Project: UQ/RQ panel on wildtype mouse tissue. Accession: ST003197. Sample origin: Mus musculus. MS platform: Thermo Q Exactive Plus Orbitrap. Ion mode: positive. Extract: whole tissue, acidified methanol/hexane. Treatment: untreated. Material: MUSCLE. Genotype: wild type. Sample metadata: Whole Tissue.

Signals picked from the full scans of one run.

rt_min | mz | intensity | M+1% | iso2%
0.16 | 663.455 | 2.5e5 | 59 | 18
0.16 | 641.367 | 2.5e5 | 34 | 14
0.16 | 685.393 | 2.1e5 | 38 | 15
0.16 | 729.421 | 1.7e5 | 40 | 18
0.16 | 773.444 | 1.1e5 | 42 | -
0.16 | 625.394 | 9.8e4 | 32 | -
0.16 | 669.421 | 8.0e4 | 36 | -
0.16 | 713.445 | 6.1e4 | 35 | -
0.41 | 663.455 | 2.5e5 | 55 | 15
0.41 | 641.367 | 1.7e5 | 37 | 14
0.41 | 685.392 | 1.5e5 | 40 | 19
0.41 | 729.420 | 1.2e5 | 38 | -
0.41 | 773.444 | 9.0e4 | 40 | -
0.42 | 782.450 | 1.0e5 | 37 | -
0.42 | 782.976 | 8.7e4 | - | -
0.43 | 804.477 | 6.8e4 | 42 | -
0.43 | 738.951 | 1.7e5 | 17 | -
0.44 | 716.436 | 3.2e5 | 74 | -
0.44 | 738.447 | 2.4e5 | 34 | -
0.44 | 760.461 | 1.6e5 | 75 | -
0.45 | 694.423 | 4.0e5 | 73 | -
0.45 | 650.396 | 5.1e5 | 64 | -
0.45 | 606.370 | 4.9e5 | 58 | -
0.45 | 672.410 | 4.6e5 | 66 | -
0.45 | 628.384 | 5.0e5 | 62 | -
0.45 | 782.577 | 8.2e4 | - | -
0.46 | 782.465 | 7.1e4 | - | -
0.47 | 816.707 | 7.8e4 | - | -
0.48 | 792.559 | 1.3e5 | 49 | 22
0.48 | 782.585 | 1.0e5 | 57 | -
0.48 | 780.458 | 2.0e5 | 41 | -
0.48 | 824.485 | 9.2e4 | 45 | -
0.49 | 604.355 | 5.0e5 | 30 | -
0.49 | 648.381 | 4.9e5 | 31 | -
0.49 | 608.386 | 4.5e5 | 29 | 7
0.49 | 692.407 | 4.5e5 | 35 | -
0.49 | 736.434 | 3.5e5 | 34 | -
0.49 | 652.412 | 3.4e5 | 30 | 7
0.49 | 696.438 | 2.5e5 | - | -
0.49 | 740.456 | 1.2e5 | - | -
0.49 | 697.453 | 7.4e4 | 26 | -
0.59 | 663.455 | 2.0e5 | 58 | 18
0.59 | 641.367 | 1.9e5 | 30 | -
0.59 | 729.420 | 1.4e5 | 40 | -
0.59 | 773.445 | 9.8e4 | 41 | -
0.59 | 686.395 | 6.9e4 | - | -
0.59 | 817.469 | 6.7e4 | 33 | -
0.59 | 625.393 | 5.8e4 | - | -
0.63 | 851.546 | 1.4e5 | 88 | -
0.63 | 873.560 | 8.4e4 | 89 | -
0.63 | 829.534 | 1.8e5 | 89 | -
0.63 | 807.525 | 2.4e5 | 82 | -
0.63 | 785.506 | 2.9e5 | 78 | -
0.63 | 786.495 | 1.0e5 | - | -
0.64 | 763.492 | 3.1e5 | - | -
0.64 | 763.995 | 2.5e5 | 50 | -
0.65 | 741.480 | 3.6e5 | 75 | -
0.65 | 806.571 | 2.6e5 | - | -
0.65 | 719.467 | 3.5e5 | 79 | -
0.66 | 697.454 | 3.4e5 | 68 | -
0.66 | 675.441 | 2.9e5 | 69 | -
0.67 | 653.429 | 2.2e5 | 70 | -
0.67 | 631.415 | 1.4e5 | 67 | -
0.68 | 609.402 | 7.5e4 | 68 | -
0.70 | 641.367 | 8.9e4 | 34 | 15
0.70 | 685.392 | 8.5e4 | 33 | -
0.70 | 729.420 | 6.2e4 | 39 | 19
0.72 | 909.549 | 7.8e4 | 52 | -
0.73 | 904.592 | 6.6e4 | - | -
0.73 | 821.534 | 7.0e4 | 82 | -
0.73 | 799.523 | 8.4e4 | 84 | -
0.74 | 777.508 | 9.1e4 | 87 | -
0.75 | 755.496 | 1.0e5 | 77 | -
0.76 | 733.478 | 1.0e5 | - | -
0.77 | 711.470 | 1.1e5 | 77 | -
0.77 | 689.456 | 9.5e4 | 32 | -
0.77 | 733.985 | 8.1e4 | - | -
0.78 | 689.958 | 6.5e4 | 18 | -
0.79 | 667.444 | 6.8e4 | 71 | -
0.83 | 663.455 | 2.0e5 | - | -
0.83 | 641.368 | 1.9e5 | 36 | 13
0.83 | 685.392 | 1.6e5 | 42 | 16
0.83 | 664.460 | 1.5e5 | 29 | 8
0.83 | 729.420 | 1.2e5 | 41 | 14
0.83 | 773.444 | 8.1e4 | 47 | -
0.85 | 918.601 | 8.1e4 | 50 | -
0.86 | 874.574 | 1.1e5 | 50 | 19
0.87 | 878.608 | 6.7e4 | 52 | 23
0.88 | 834.583 | 9.6e4 | - | -
0.88 | 830.548 | 1.2e5 | 43 | -
0.89 | 773.495 | 2.8e5 | 50 | 12
0.89 | 768.540 | 1.0e6 | 50 | 13
0.89 | 751.513 | 2.6e5 | 60 | 16
0.89 | 796.568 | 1.1e5 | 49 | -
0.90 | 786.507 | 9.2e4 | 45 | -
0.92 | 742.495 | 8.6e4 | 44 | 8
0.92 | 746.522 | 1.1e5 | - | -
0.92 | 747.513 | 6.9e4 | 34 | -
0.94 | 698.470 | 6.0e4 | 38 | 12
0.95 | 702.501 | 1.2e5 | 43 | 13
